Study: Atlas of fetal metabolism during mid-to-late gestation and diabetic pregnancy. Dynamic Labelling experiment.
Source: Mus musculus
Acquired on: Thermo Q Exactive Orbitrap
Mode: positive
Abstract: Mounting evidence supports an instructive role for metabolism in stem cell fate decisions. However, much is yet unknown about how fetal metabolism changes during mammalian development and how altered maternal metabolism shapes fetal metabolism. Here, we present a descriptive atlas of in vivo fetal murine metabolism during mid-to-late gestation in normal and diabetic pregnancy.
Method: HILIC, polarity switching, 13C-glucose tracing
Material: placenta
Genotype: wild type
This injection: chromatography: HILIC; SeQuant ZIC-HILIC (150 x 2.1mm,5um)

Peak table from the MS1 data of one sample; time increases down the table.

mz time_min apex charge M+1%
315.227 3.99 1.5e4 - -
158.130 3.99 1.4e4 - -
158.096 3.99 1.3e4 - -
158.139 3.99 1.0e4 - -
191.102 3.99 9.9e3 - -
311.021 3.99 7.8e3 - -
227.138 3.99 7.0e3 - -
318.190 4.05 7.8e4 1 17
229.154 4.05 4.7e4 - -
255.133 4.05 3.2e4 - -
195.995 4.05 1.2e4 - -
335.195 4.05 1.1e4 - -
201.087 4.05 9.3e3 - -
478.320 4.10 3.8e4 1 39
246.032 4.10 1.4e4 - -
155.045 4.10 1.4e4 - -
601.332 4.10 1.1e4 - -
112.076 4.10 1.0e4 - -
351.995 4.10 9.8e3 - -
188.128 4.10 9.3e3 - -
327.007 4.10 8.1e3 - -
192.086 4.10 7.9e3 - -
148.060 4.16 5.4e4 - -
295.065 4.16 5.0e4 - -
189.087 4.16 4.9e4 - -
106.050 4.16 4.6e4 - -
162.068 4.16 3.9e4 - -
298.114 4.16 3.4e4 - -
160.024 4.16 2.5e4 - -
168.069 4.16 1.9e4 - -
322.021 4.16 1.6e4 - -
246.133 4.16 1.4e4 - -
269.073 4.16 1.3e4 - -
181.009 4.16 1.3e4 - -
119.035 4.16 1.2e4 - -
74.097 4.16 9.5e3 - -
108.081 4.16 8.0e3 - -
144.065 4.21 8.4e4 - -
268.139 4.21 4.8e4 - -
171.076 4.21 3.4e4 - -
163.073 4.21 2.9e4 - -
120.044 4.21 2.9e4 - -
221.091 4.21 2.9e4 - -
172.060 4.21 2.6e4 - -
302.304 4.21 2.2e4 - -
148.096 4.21 1.8e4 - -
417.126 4.21 1.7e4 - -
195.087 4.21 1.5e4 - -
88.040 4.21 9.3e3 - -
136.075 4.27 7.8e4 - -
132.096 4.27 5.7e4 - -
146.059 4.27 5.3e4 - -
166.047 4.27 5.0e4 - -
144.093 4.27 3.8e4 - -
163.086 4.27 3.6e4 - -
142.086 4.27 3.3e4 - -
94.065 4.27 3.2e4 - -
253.055 4.27 2.9e4 - -
359.115 4.27 2.4e4 - -
129.066 4.27 2.1e4 - -
292.035 4.27 1.9e4 - -
160.031 4.32 6.2e4 - -
216.058 4.32 5.5e4 - -
174.112 4.32 5.2e4 - -
329.141 4.32 4.3e4 - -
300.289 4.32 3.9e4 - -
170.096 4.32 3.5e4 - -
213.123 4.32 3.2e4 - -
287.195 4.32 3.2e4 - -
192.024 4.32 2.0e4 - -
211.068 4.32 1.6e4 - -
370.114 4.32 1.1e4 - -
132.097 4.37 6.5e4 - -
256.096 4.37 5.7e4 - -
445.163 4.37 4.5e4 - -
112.108 4.37 3.9e4 - -
133.099 4.37 3.7e4 - -
309.177 4.37 2.4e4 - -
187.126 4.37 2.1e4 - -
76.076 4.42 7.0e4 - -
405.198 4.42 5.8e4 - -
136.021 4.42 5.2e4 - -
84.081 4.42 4.4e4 - -
250.079 4.42 3.9e4 - -
139.050 4.48 8.3e4 - -
204.152 4.48 7.2e4 - -
130.086 4.53 8.1e4 - -
146.053 4.53 4.7e4 - -
102.091 4.58 8.4e4 - -
407.237 4.58 4.6e4 - -
577.340 4.79 7.0e4 - -
186.112 5.08 8.2e4 - -
241.154 5.08 5.9e4 - -
174.112 5.08 2.7e4 - -
204.086 5.14 7.9e4 1 7
275.159 5.14 7.6e4 1 15
276.195 5.14 5.5e4 - -
139.052 5.14 2.3e4 - -
678.288 5.14 1.4e4 - -
298.110 5.14 1.4e4 - -
